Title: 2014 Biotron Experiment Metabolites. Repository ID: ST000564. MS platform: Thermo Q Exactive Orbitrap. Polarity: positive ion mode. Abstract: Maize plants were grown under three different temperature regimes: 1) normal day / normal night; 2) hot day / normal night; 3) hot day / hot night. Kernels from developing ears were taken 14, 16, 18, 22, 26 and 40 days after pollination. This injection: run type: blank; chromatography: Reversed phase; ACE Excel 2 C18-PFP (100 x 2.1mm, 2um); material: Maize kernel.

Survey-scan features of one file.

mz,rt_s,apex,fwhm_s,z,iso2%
82.0451,846,2.5e5,1,-,-
99.0447,848,5.3e4,1,-,-
93.0333,848,8.2e4,1,-,-
123.0648,848,7.3e5,2,-,-
151.0890,848,7.8e4,1,-,-
122.0597,850,4.9e5,96,-,-
121.0592,850,4.1e5,7,-,-
119.0612,850,1.6e5,97,-,-
166.1089,850,1.1e5,3,-,-
159.0671,850,1.1e5,1,-,-
127.0142,850,7.2e4,1,-,-
124.0758,850,3.4e5,2,-,-
85.0293,850,1.2e5,1,-,-
200.1065,851,5.7e4,3,-,-
74.0972,851,5.9e4,3,-,-
138.1019,851,5.9e4,1,-,-
93.0332,851,8.3e4,1,-,-
125.0858,852,1.4e5,3,-,-
383.3285,853,5.9e4,2,-,-
124.0757,853,2.9e5,1,-,-
103.0299,853,5.7e4,4,-,-
74.0609,853,6.2e4,1,-,-
107.0681,854,5.8e4,1,-,-
125.0856,854,1.3e5,1,-,-
85.0294,854,1.1e5,7,-,-
86.0378,854,6.5e4,1,-,-
123.0648,855,6.3e5,2,-,-
82.0452,855,3.0e5,2,-,-
94.0433,855,1.6e5,1,-,-
106.0529,855,2.6e5,79,-,-
159.0672,856,8.1e4,1,-,-
121.0592,856,2.9e5,1,-,-
126.0790,856,1.3e5,11,-,-
163.0865,856,6.4e4,1,-,-
123.0647,858,6.2e5,2,-,-
82.0452,858,3.1e5,1,-,-
94.0432,858,1.7e5,1,-,-
203.1112,858,8.3e4,1,-,-
127.0138,858,7.1e4,2,-,-
152.0814,858,6.6e4,3,-,-
163.0862,858,5.6e4,2,-,-
123.0647,859,7.5e5,1,-,-
124.0758,859,3.0e5,20,-,-
95.0501,859,2.1e5,70,-,-
203.1120,859,7.6e4,1,-,-
200.1068,860,5.3e4,1,-,-
109.0400,860,7.3e4,3,-,-
97.0403,861,1.1e5,2,-,-
190.0852,861,6.3e4,1,-,-
125.0347,861,5.9e4,3,-,-
85.0296,861,1.1e5,2,-,-
109.0646,862,1.0e5,3,-,-
84.0450,862,7.5e4,2,-,-
117.0326,862,6.1e4,1,-,-
151.0894,862,6.8e4,1,-,-
94.0432,863,1.4e5,3,-,-
83.0504,864,4.2e5,83,-,-
137.0948,864,2.4e5,57,-,-
135.0615,865,1.8e5,1,-,-
125.0846,865,1.2e5,2,-,-
84.0688,865,1.2e5,3,-,-
138.0659,865,6.1e4,1,-,-
104.0374,866,1.9e5,68,-,-
173.0824,866,6.6e4,1,-,-
123.0647,866,6.8e5,2,-,-
103.0299,867,5.6e4,3,-,-
203.1114,867,7.6e4,2,-,-
163.0865,867,6.1e4,1,-,-
164.1009,869,6.1e4,2,-,-
203.1119,870,6.6e4,1,-,-
125.0910,870,5.4e4,2,-,-
151.0895,870,6.2e4,1,-,-
94.0434,870,1.6e5,3,-,-
123.0650,870,8.1e5,1,-,-
82.0454,870,3.5e5,1,-,-
85.0294,871,1.3e5,9,-,-
152.0819,871,6.4e4,1,-,-
103.0299,871,6.8e4,1,-,-
74.0609,871,6.0e4,1,-,-
97.0294,872,6.5e4,1,-,-
149.0925,872,7.7e5,6,-,-
190.0844,872,5.5e4,1,-,-
105.0449,872,2.3e5,32,-,-
79.0424,872,1.9e5,71,-,-
117.0324,872,6.0e4,1,-,-
125.0900,873,7.2e4,1,-,-
115.0756,875,6.4e4,1,-,-
125.0902,876,8.4e4,2,-,-
95.0248,876,1.0e5,1,-,-
164.1009,876,6.1e4,2,-,-
124.0758,876,2.3e5,7,-,-
93.0330,877,8.3e4,1,-,-
203.1113,877,7.8e4,1,-,-
127.0391,877,6.5e4,1,-,-
106.0403,877,5.3e4,3,-,-
138.1015,878,8.5e4,1,-,-
103.0298,880,6.1e4,2,-,-
84.0689,881,1.1e5,11,-,-
125.0905,881,9.8e4,2,-,-
163.0865,882,5.4e4,4,-,-
125.0844,882,1.1e5,2,-,-
159.0671,882,9.5e4,2,-,-
117.0323,883,6.9e4,1,-,-
153.0767,883,1.1e5,10,-,-
152.0818,883,7.7e4,1,-,-
163.0863,883,5.8e4,1,-,-
125.0912,884,8.5e4,1,-,-
123.0647,884,6.3e5,2,-,-
82.0452,884,3.0e5,2,-,-
97.0766,885,5.7e4,4,-,-
125.0845,885,1.1e5,1,-,-
74.0607,885,7.6e4,1,-,-
124.0757,885,2.3e5,10,1,-
120.0636,886,1.0e5,2,-,-
82.0453,886,2.4e5,1,-,-
149.0632,887,1.7e5,2,-,-
138.1019,887,6.9e4,2,-,-
95.0248,888,8.9e4,5,-,-
97.0402,888,1.2e5,1,-,-
125.0900,888,9.3e4,1,-,-
93.0332,888,8.2e4,4,-,-
160.0748,888,6.2e4,2,-,-
163.0864,888,6.3e4,1,-,-
178.1084,889,7.7e4,1,-,-
203.1114,889,8.1e4,1,-,-
190.0848,889,5.7e4,1,-,-
125.0846,889,1.2e5,2,-,-
163.0863,890,5.9e4,3,-,-
115.0755,890,6.3e4,1,-,-
178.1076,891,5.7e4,1,-,-
125.0844,891,8.5e4,2,-,-
123.0647,892,6.9e5,2,-,-
123.0648,893,5.9e5,2,-,-
82.0453,893,2.7e5,1,-,-
125.0845,893,8.1e4,2,-,-
97.0767,893,6.4e4,1,-,-
203.1117,894,7.8e4,3,-,-
149.0924,894,6.7e5,25,-,-
173.0829,894,8.4e4,1,-,-
93.0333,894,8.4e4,1,-,-
86.0246,894,8.1e4,2,-,-
77.0265,894,5.7e4,1,-,-
147.0789,894,1.7e6,101,-,-
163.0866,894,5.9e4,2,-,-
212.1177,894,1.5e5,102,-,-
125.0831,894,1.1e5,1,-,-
159.0670,894,1.0e5,2,-,-
152.0821,894,9.9e4,1,-,-
138.1017,894,7.4e4,1,-,-
113.0598,894,5.9e4,1,-,-
93.0332,895,8.7e4,3,-,-
124.0759,896,1.7e5,2,-,-
95.0248,897,8.2e4,2,-,-
163.0862,897,6.3e4,2,-,-
123.0648,897,5.9e5,2,-,-
82.0452,897,2.7e5,2,-,-
84.0448,897,8.5e4,1,-,-
113.0717,897,6.0e4,2,-,-
164.1010,898,6.5e4,1,-,-
124.0758,899,1.6e5,1,-,-
125.0835,899,7.6e4,1,-,-
123.0648,900,6.0e5,1,-,-
82.0453,900,2.7e5,1,-,-
152.1058,900,5.3e4,1,-,-
164.1009,900,7.6e4,1,-,-
99.0449,900,6.4e4,1,-,-
203.1116,901,8.3e4,3,-,-
125.0836,901,7.3e4,1,-,-
163.0862,901,5.5e4,8,-,-
164.1012,902,7.7e4,1,-,-
164.1012,904,8.4e4,1,-,-
111.0448,905,5.6e4,1,-,-
127.0393,905,7.7e4,1,-,-
124.0759,905,1.6e5,1,-,-
159.0671,906,8.9e4,4,-,-
178.1095,906,7.3e4,3,-,-
93.0333,906,8.8e4,2,-,-
120.0633,907,1.1e5,1,-,-
163.0865,907,6.0e4,3,-,-
124.0645,909,1.0e5,3,-,-
84.0690,910,1.1e5,3,-,-
190.0846,910,6.2e4,2,-,-
123.0649,911,6.1e5,2,-,-
113.0718,912,5.8e4,2,-,-
82.0453,912,2.2e5,1,-,-
125.0827,912,8.5e4,4,-,-
117.0325,912,6.1e4,1,-,-
149.0925,914,7.5e5,21,-,-
124.0642,914,8.9e4,3,-,-
123.0648,915,4.8e5,1,-,-
82.0452,915,2.0e5,1,-,-
94.0432,915,1.4e5,2,-,-
163.0865,915,5.9e4,2,-,-
149.0631,917,1.7e5,1,-,-
190.0844,917,6.4e4,1,-,-
88.0763,917,5.4e4,2,-,-
124.0644,919,1.1e5,5,-,-
123.0648,920,5.7e5,2,-,-
94.0432,921,9.9e4,2,-,-
124.0640,922,1.0e5,3,-,-
